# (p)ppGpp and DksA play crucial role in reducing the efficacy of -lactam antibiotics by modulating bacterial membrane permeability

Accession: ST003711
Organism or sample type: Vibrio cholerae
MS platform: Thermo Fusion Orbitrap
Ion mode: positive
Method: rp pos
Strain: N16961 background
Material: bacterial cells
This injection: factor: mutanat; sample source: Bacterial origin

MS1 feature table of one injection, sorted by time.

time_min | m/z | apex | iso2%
0.72 | 360.0691 | 3.9e4 | -
0.72 | 203.0855 | 1.7e4 | -
0.72 | 203.0811 | 1.1e4 | -
0.72 | 129.0546 | 8.6e3 | -
0.75 | 165.0910 | 3.2e4 | -
0.75 | 113.0234 | 7.7e3 | -
0.78 | 173.0421 | 3.5e4 | -
0.78 | 257.0744 | 2.9e4 | -
0.78 | 186.0761 | 2.7e4 | -
0.78 | 115.0370 | 2.4e4 | -
0.78 | 138.0550 | 1.5e4 | -
0.78 | 207.0975 | 1.2e4 | -
0.78 | 114.0550 | 1.0e4 | -
0.78 | 260.0531 | 9.7e3 | -
0.78 | 146.0812 | 6.6e3 | -
0.78 | 165.1387 | 4.7e3 | -
0.81 | 276.1191 | 3.1e4 | -
0.81 | 145.0496 | 3.0e4 | -
0.81 | 127.0390 | 2.9e4 | -
0.81 | 429.0889 | 2.2e4 | -
0.81 | 85.0285 | 1.6e4 | -
0.81 | 163.0603 | 1.5e4 | -
0.81 | 405.0095 | 1.1e4 | -
0.81 | 100.0758 | 8.6e3 | -
0.81 | 69.0700 | 7.1e3 | -
0.81 | 206.1024 | 6.8e3 | -
0.81 | 158.0812 | 5.6e3 | -
0.84 | 484.2015 | 2.5e4 | -
0.84 | 620.1002 | 2.5e4 | -
0.84 | 173.0920 | 1.8e4 | -
0.84 | 255.1452 | 1.2e4 | -
0.84 | 130.9649 | 1.1e4 | -
0.84 | 234.0972 | 1.0e4 | -
0.84 | 184.0580 | 7.1e3 | -
0.84 | 206.0661 | 6.3e3 | -
0.87 | 630.0710 | 2.7e4 | -
0.87 | 582.0611 | 1.3e4 | -
0.87 | 117.0547 | 5.6e3 | -
0.90 | 233.0059 | 1.2e4 | -
0.90 | 212.0765 | 1.2e4 | -
0.90 | 652.0527 | 8.8e3 | -
0.90 | 299.0853 | 6.1e3 | -
0.93 | 178.9927 | 2.5e4 | -
0.93 | 237.0793 | 1.2e4 | -
0.93 | 384.9674 | 9.8e3 | -
0.93 | 181.0711 | 4.9e3 | -
0.93 | 313.2141 | 4.5e3 | -
0.96 | 362.9853 | 3.6e4 | -
0.96 | 293.0085 | 2.4e4 | -
0.96 | 306.9973 | 2.0e4 | -
0.96 | 234.9536 | 1.7e4 | -
0.96 | 204.9924 | 1.3e4 | -
0.96 | 321.9619 | 1.1e4 | -
0.96 | 203.0037 | 1.1e4 | -
0.96 | 322.9697 | 7.9e3 | -
0.96 | 291.0198 | 7.7e3 | -
0.96 | 172.9848 | 6.5e3 | -
0.96 | 193.1218 | 5.9e3 | -
0.96 | 191.1795 | 4.7e3 | -
0.99 | 189.0734 | 2.2e4 | -
0.99 | 233.9458 | 1.3e4 | -
0.99 | 223.1603 | 6.0e3 | -
0.99 | 103.0391 | 5.6e3 | -
0.99 | 159.0650 | 5.5e3 | -
0.99 | 285.2426 | 4.1e3 | -
0.99 | 394.3471 | 4.0e3 | -
0.99 | 242.2195 | 3.5e3 | -
0.99 | 167.0915 | 3.3e3 | -
1.02 | 347.0251 | 1.5e4 | -
1.02 | 119.0856 | 1.5e4 | -
1.02 | 116.9772 | 5.0e3 | -
1.02 | 174.1278 | 5.0e3 | -
1.02 | 161.9814 | 4.9e3 | -
1.02 | 175.1482 | 4.3e3 | -
1.02 | 227.9383 | 4.2e3 | -
1.02 | 332.2878 | 3.7e3 | -
1.05 | 162.9737 | 3.3e4 | -
1.05 | 240.9876 | 2.3e4 | -
1.05 | 219.0976 | 2.0e4 | -
1.05 | 102.9991 | 1.8e4 | -
1.05 | 178.9460 | 1.7e4 | -
1.05 | 80.0208 | 1.7e4 | -
1.05 | 180.9842 | 1.7e4 | -
1.05 | 194.9902 | 1.2e4 | -
1.05 | 159.0308 | 1.1e4 | -
1.05 | 165.0067 | 9.2e3 | -
1.05 | 430.0887 | 6.9e3 | -
1.05 | 217.1070 | 6.2e3 | -
1.05 | 119.0704 | 5.5e3 | -
1.05 | 251.2007 | 3.7e3 | -
1.08 | 484.2016 | 1.7e4 | -
1.08 | 233.1570 | 1.3e4 | -
1.08 | 269.1108 | 9.2e3 | -
1.08 | 477.1465 | 5.0e3 | -
1.08 | 100.1122 | 4.7e3 | -
1.08 | 93.0128 | 4.7e3 | -
1.08 | 297.2788 | 3.8e3 | -
1.11 | 484.1168 | 2.4e4 | -
1.11 | 317.2122 | 6.0e3 | -
1.11 | 225.1849 | 5.7e3 | -
1.11 | 131.0704 | 4.6e3 | -
1.11 | 241.1799 | 3.9e3 | -
1.14 | 287.1112 | 3.5e4 | -
1.14 | 242.5619 | 3.0e4 | -
1.14 | 153.0537 | 2.1e4 | -
1.14 | 245.0768 | 1.6e4 | -
1.14 | 392.3372 | 7.4e3 | -
1.14 | 161.0961 | 5.6e3 | -
1.14 | 464.1306 | 5.3e3 | -
1.14 | 115.0503 | 4.6e3 | -
1.14 | 100.0394 | 4.4e3 | -
1.17 | 130.9652 | 1.7e4 | -
1.17 | 130.0863 | 1.7e4 | -
1.17 | 266.0747 | 1.2e4 | -
1.17 | 259.0925 | 1.1e4 | -
1.17 | 266.0871 | 1.0e4 | -
1.17 | 175.0357 | 6.0e3 | -
1.17 | 211.0689 | 5.4e3 | -
1.17 | 255.1956 | 4.0e3 | -
1.20 | 217.0819 | 2.5e4 | -
1.20 | 205.0707 | 2.5e4 | -
1.20 | 214.9976 | 2.5e4 | -
1.20 | 196.9870 | 2.2e4 | -
1.20 | 467.1372 | 2.0e4 | -
1.20 | 187.0601 | 1.7e4 | -
1.20 | 212.9593 | 1.7e4 | -
1.20 | 441.1108 | 1.7e4 | -
1.20 | 267.0587 | 1.3e4 | -
1.20 | 135.0166 | 1.3e4 | -
1.20 | 243.9777 | 1.1e4 | -
1.20 | 192.1594 | 9.4e3 | -
1.20 | 369.3517 | 8.2e3 | -
1.20 | 229.0036 | 6.9e3 | -
1.20 | 405.1244 | 4.5e3 | -
1.22 | 261.0371 | 2.7e4 | -
1.22 | 240.1078 | 2.4e4 | -
1.22 | 172.9770 | 1.4e4 | -
1.22 | 271.0901 | 1.3e4 | -
1.22 | 285.0410 | 1.1e4 | -
1.22 | 84.0809 | 7.2e3 | -
1.22 | 449.1218 | 4.6e3 | -
1.22 | 203.1431 | 3.8e3 | -
1.25 | 320.3160 | 3.1e4 | -
1.25 | 125.9863 | 2.0e4 | -
1.25 | 306.3003 | 1.8e4 | -
1.25 | 370.0524 | 1.5e4 | -
1.25 | 158.0029 | 9.7e3 | -
1.25 | 143.9969 | 9.4e3 | -
1.25 | 332.2796 | 7.7e3 | -
1.25 | 278.2326 | 7.4e3 | -
1.25 | 225.1848 | 6.7e3 | -
1.25 | 184.9856 | 6.4e3 | -
1.25 | 70.0653 | 6.2e3 | -
1.25 | 299.1264 | 5.2e3 | -
1.28 | 141.9587 | 2.6e4 | -
1.28 | 198.0373 | 1.8e4 | -
1.28 | 349.0674 | 6.5e3 | -
1.28 | 128.0193 | 5.9e3 | -
1.28 | 229.1799 | 5.0e3 | -
1.28 | 200.9724 | 5.0e3 | -
1.31 | 330.0730 | 2.1e4 | -
1.31 | 125.0387 | 1.4e4 | -
1.34 | 148.9758 | 3.4e4 | -
1.34 | 176.0554 | 1.8e4 | -
1.34 | 93.0700 | 1.0e4 | -
1.34 | 702.0920 | 7.9e3 | -
1.34 | 179.1066 | 4.5e3 | -
1.34 | 241.1799 | 4.5e3 | -
1.34 | 173.0802 | 4.1e3 | -
1.34 | 104.0707 | 4.0e3 | -
1.34 | 285.2426 | 4.0e3 | -
1.34 | 239.1489 | 3.9e3 | -
1.34 | 267.1956 | 3.4e3 | -
1.34 | 144.1100 | 3.0e3 | -
1.37 | 680.1101 | 2.3e4 | -
1.37 | 141.0910 | 1.3e4 | -
1.37 | 398.2903 | 8.7e3 | -
1.37 | 107.0493 | 7.5e3 | -
1.37 | 133.0347 | 6.9e3 | -
1.37 | 276.1078 | 5.8e3 | -
1.37 | 158.0812 | 5.7e3 | -
1.37 | 95.0493 | 4.4e3 | -
1.37 | 267.2319 | 3.9e3 | -
1.37 | 138.0550 | 3.3e3 | -
1.40 | 104.0530 | 2.6e4 | -
1.40 | 168.0655 | 2.1e4 | -
1.40 | 130.9652 | 1.7e4 | -
1.40 | 148.0427 | 9.5e3 | -
1.40 | 172.0403 | 8.4e3 | -
1.40 | 131.1067 | 5.7e3 | -
1.40 | 166.0533 | 5.2e3 | -
1.40 | 136.0758 | 4.8e3 | -
1.40 | 86.1047 | 4.7e3 | -
1.43 | 123.0554 | 3.7e4 | -
1.43 | 251.0696 | 1.6e4 | -
1.43 | 159.9692 | 8.8e3 | -
1.43 | 273.1673 | 6.2e3 | -
1.43 | 332.2878 | 5.4e3 | -
1.43 | 153.0339 | 5.1e3 | -
1.43 | 179.1795 | 5.1e3 | -
